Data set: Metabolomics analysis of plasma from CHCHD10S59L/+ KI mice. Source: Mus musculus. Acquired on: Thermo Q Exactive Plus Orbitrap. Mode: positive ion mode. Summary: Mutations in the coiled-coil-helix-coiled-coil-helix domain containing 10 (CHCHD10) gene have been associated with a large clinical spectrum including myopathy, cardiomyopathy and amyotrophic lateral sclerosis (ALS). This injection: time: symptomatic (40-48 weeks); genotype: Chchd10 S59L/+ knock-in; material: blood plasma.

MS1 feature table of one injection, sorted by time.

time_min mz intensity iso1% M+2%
16.94 61.041 5.9e5 - -
16.95 102.056 5.3e5 - -
16.95 132.066 5.6e5 7 -
16.96 72.082 3.6e5 - -
16.97 112.076 5.3e5 - -
16.99 72.082 3.5e5 - -
17.00 74.061 4.8e5 - -
17.00 175.145 1.9e6 9 -
17.00 102.056 4.6e5 - -
17.03 112.076 5.2e5 - -
17.03 74.061 5.5e5 - -
17.03 102.056 5.4e5 - -
17.05 132.066 5.5e5 6 -
17.07 112.076 5.4e5 - -
17.10 114.092 4.7e5 - -
17.11 72.082 3.2e5 - -
17.11 151.097 3.0e5 - -
17.12 74.061 4.9e5 - -
17.15 102.056 5.1e5 8 -
17.18 102.056 3.6e5 - -
17.18 104.108 3.5e5 - -
17.19 114.092 5.2e5 - -
17.19 129.066 3.7e5 - -
17.23 100.076 3.7e5 - -
17.24 74.061 5.4e5 - -
17.24 60.045 5.3e5 - -
17.25 102.056 5.0e5 - -
17.29 114.092 4.9e5 - -
17.31 72.082 3.7e5 - -
17.32 60.045 4.9e5 - -
17.33 72.082 3.4e5 - -
17.34 74.061 4.9e5 - -
17.36 102.056 5.7e5 - -
17.37 114.092 5.2e5 - -
17.42 258.111 9.5e5 9 -
17.42 104.108 6.7e5 - -
17.42 303.885 5.9e5 - -
17.42 291.013 4.9e5 - -
17.42 129.066 4.8e5 - -
17.42 223.989 3.3e5 - -
17.43 72.082 3.4e5 - -
17.44 60.045 4.9e5 - -
17.45 102.056 5.4e5 6 -
17.46 72.082 3.4e5 - -
17.48 205.083 5.1e5 - -
17.48 320.219 3.0e5 15 -
17.48 72.082 3.3e5 - -
17.52 303.885 1.2e6 6 -
17.52 258.111 1.0e6 9 -
17.52 291.013 5.2e5 - -
17.52 129.066 5.1e5 - -
17.52 186.957 5.0e5 - -
17.52 494.813 3.8e5 14 -
17.52 223.989 6.1e5 - -
17.52 158.962 4.0e5 - -
17.52 69.046 3.7e5 - -
17.53 184.986 6.1e5 - -
17.53 128.951 4.6e5 - -
17.53 139.988 7.7e5 - -
17.53 169.978 3.7e5 - -
17.53 113.964 3.3e5 - -
17.58 104.108 1.8e6 5 -
17.58 162.113 5.4e5 10 -
17.58 100.076 3.7e5 - -
17.63 100.076 3.5e5 - -
17.65 132.066 5.4e5 - -
17.69 241.130 8.9e5 13 -
17.69 72.082 4.3e5 - -
17.72 102.056 5.1e5 - -
17.75 246.182 1.7e6 12 -
17.75 132.066 5.6e5 - -
17.75 102.056 5.8e5 - -
17.77 72.082 4.3e5 - -
17.78 331.055 7.8e5 - -
17.79 228.099 1.3e6 10 -
17.79 125.987 5.2e5 - -
17.82 242.643 1.1e6 25 -
17.83 74.061 3.9e5 - -
17.84 72.082 3.8e5 - -
17.84 88.040 3.1e5 - -
17.84 102.056 7.2e5 6 -
17.84 132.066 6.5e5 9 -
17.84 331.046 4.1e5 14 -
17.84 134.045 3.1e5 - -
17.85 167.013 1.0e6 - -
17.85 125.987 9.0e5 - -
17.85 303.885 1.2e6 - -
17.85 162.113 1.1e6 10 -
17.85 139.988 1.0e6 - -
17.85 223.989 8.9e5 - -
17.85 291.013 6.7e5 7 34
17.85 158.962 6.6e5 - -
17.85 186.957 6.4e5 - -
17.85 200.973 5.9e5 - -
17.85 128.951 5.8e5 - -
17.85 144.102 5.4e5 - -
17.85 116.973 5.3e5 - -
17.85 143.959 5.3e5 - -
17.85 83.061 4.9e5 - -
17.85 186.982 4.7e5 - -
